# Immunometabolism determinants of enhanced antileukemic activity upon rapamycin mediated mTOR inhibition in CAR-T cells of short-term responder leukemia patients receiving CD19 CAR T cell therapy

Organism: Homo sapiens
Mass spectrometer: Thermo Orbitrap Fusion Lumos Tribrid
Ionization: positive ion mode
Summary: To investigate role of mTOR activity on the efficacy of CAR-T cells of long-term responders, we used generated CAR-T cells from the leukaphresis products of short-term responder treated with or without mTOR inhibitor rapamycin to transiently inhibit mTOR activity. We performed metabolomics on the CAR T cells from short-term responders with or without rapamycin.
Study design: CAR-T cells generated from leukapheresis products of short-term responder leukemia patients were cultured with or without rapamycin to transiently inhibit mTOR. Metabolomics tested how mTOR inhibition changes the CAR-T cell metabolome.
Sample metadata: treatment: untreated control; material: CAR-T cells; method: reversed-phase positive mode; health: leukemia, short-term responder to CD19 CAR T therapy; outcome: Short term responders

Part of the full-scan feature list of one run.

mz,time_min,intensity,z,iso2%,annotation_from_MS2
409.220,16.69,2.3e6,-,-,
313.163,16.70,4.4e6,-,-,
323.147,16.70,3.1e6,-,-,
393.298,16.71,4.2e6,1,-,
403.194,16.71,3.6e6,-,-,
399.199,16.71,3.0e6,1,-,
459.220,16.72,2.7e6,-,-,
355.173,16.72,2.2e6,-,-,
385.183,16.73,4.4e6,-,-,
387.199,16.73,3.3e6,1,-,
455.225,16.73,3.1e6,-,-,
425.215,16.73,3.1e6,-,-,
343.173,16.73,2.9e6,-,-,
353.157,16.73,2.4e6,-,-,
123.080,16.74,1.1e7,-,-,C8H11O+
397.183,16.74,2.8e6,-,-,
439.230,16.74,2.7e6,-,-,
415.194,16.74,2.3e6,-,-,
427.230,16.76,2.8e6,-,-,
443.225,16.77,3.9e6,-,-,
179.107,16.77,2.5e6,-,-,C11H15O2+
383.204,16.77,2.5e6,-,-,
804.551,16.80,2.7e6,1,-,
776.232,16.81,3.4e7,1,57,
325.163,16.81,3.1e6,-,-,
139.095,16.81,2.7e6,-,-,
111.020,16.83,5.3e6,-,-,
806.569,16.83,4.3e6,-,-,C46H81NO8P+
138.091,16.84,3.1e7,-,-,C8H12NO+
782.569,16.85,1.2e7,1,14,
808.583,16.85,3.2e6,-,-,
100.510,16.87,5.2e6,-,-,
152.071,16.88,1.1e7,1,-,C8H10NO2+
118.086,16.89,4.2e6,-,-,
139.988,16.93,2.4e7,-,-,
140.996,16.93,3.4e6,-,-,
151.035,16.93,3.0e6,1,17,
113.017,16.93,2.7e6,-,-,
111.020,16.94,4.1e7,-,-,
184.986,16.94,1.8e7,1,42,
141.983,16.94,9.2e6,-,-,
125.986,16.94,4.0e6,-,-,
291.890,16.94,2.3e6,-,-,
112.018,16.95,1.6e7,-,-,
100.510,16.95,1.1e7,-,-,
102.034,16.95,5.1e6,-,-,
111.522,16.95,3.6e6,-,-,
123.040,16.95,2.3e6,-,-,
273.917,16.96,2.3e6,-,-,
102.034,16.99,6.8e6,-,-,
125.986,16.99,5.9e6,-,-,
167.013,16.99,5.9e6,-,-,
703.575,17.08,5.1e6,1,-,
124.087,17.09,5.9e6,-,-,
123.080,17.11,3.4e6,-,-,
158.961,17.37,4.3e6,-,-,
113.964,17.39,2.4e6,-,-,
158.961,17.43,6.2e6,-,-,
158.961,17.54,1.0e7,-,-,
113.964,17.60,3.8e6,-,-,
144.982,17.64,6.3e6,-,-,
158.961,17.67,1.6e7,-,-,
146.980,17.75,2.4e6,-,-,
158.961,17.80,1.9e7,-,-,
128.951,17.82,2.8e6,-,-,
154.990,17.88,3.1e6,-,-,
122.096,17.89,5.2e6,-,-,
158.961,17.94,2.1e7,-,-,
144.982,18.00,3.2e6,-,-,
158.961,18.04,2.4e7,-,-,
144.982,18.05,3.5e6,-,-,
122.096,18.10,4.0e6,-,-,
144.982,18.10,3.7e6,-,-,
128.951,18.11,3.6e6,-,-,
122.096,18.15,3.6e6,-,-,
158.961,18.17,2.7e7,-,-,
128.951,18.17,4.0e6,-,-,
169.977,18.18,5.4e6,-,-,
144.982,18.24,4.2e6,-,-,
154.990,18.24,2.9e6,-,-,
137.987,18.25,2.5e6,-,-,
154.990,18.29,2.9e6,-,-,
158.961,18.33,2.8e7,-,-,
199.988,18.33,3.3e6,-,-,
158.961,18.42,2.7e7,-,-,
144.982,18.48,3.7e6,-,-,
128.951,18.48,3.6e6,-,-,
144.982,18.54,3.6e6,-,-,
144.982,18.64,3.5e6,-,-,
128.951,18.64,3.5e6,-,-,
154.990,18.70,3.0e6,-,-,
141.959,18.70,2.6e6,-,-,
158.961,18.79,2.2e7,-,-,
144.982,18.80,3.7e6,-,-,
128.951,18.80,3.0e6,-,-,
144.982,18.86,3.2e6,-,-,
128.951,18.86,3.0e6,-,-,
154.990,18.86,2.6e6,-,-,
139.982,19.03,2.4e6,-,-,
144.982,19.11,2.8e6,-,-,
158.961,19.16,1.8e7,-,-,
144.982,19.16,2.7e6,-,-,
128.951,19.37,2.6e6,-,-,
141.959,19.37,2.6e6,-,-,
158.961,19.54,1.7e7,-,-,
128.951,19.58,2.3e6,-,-,
158.961,19.64,1.6e7,-,-,
158.961,19.71,1.6e7,-,-,
158.961,19.87,1.5e7,-,-,
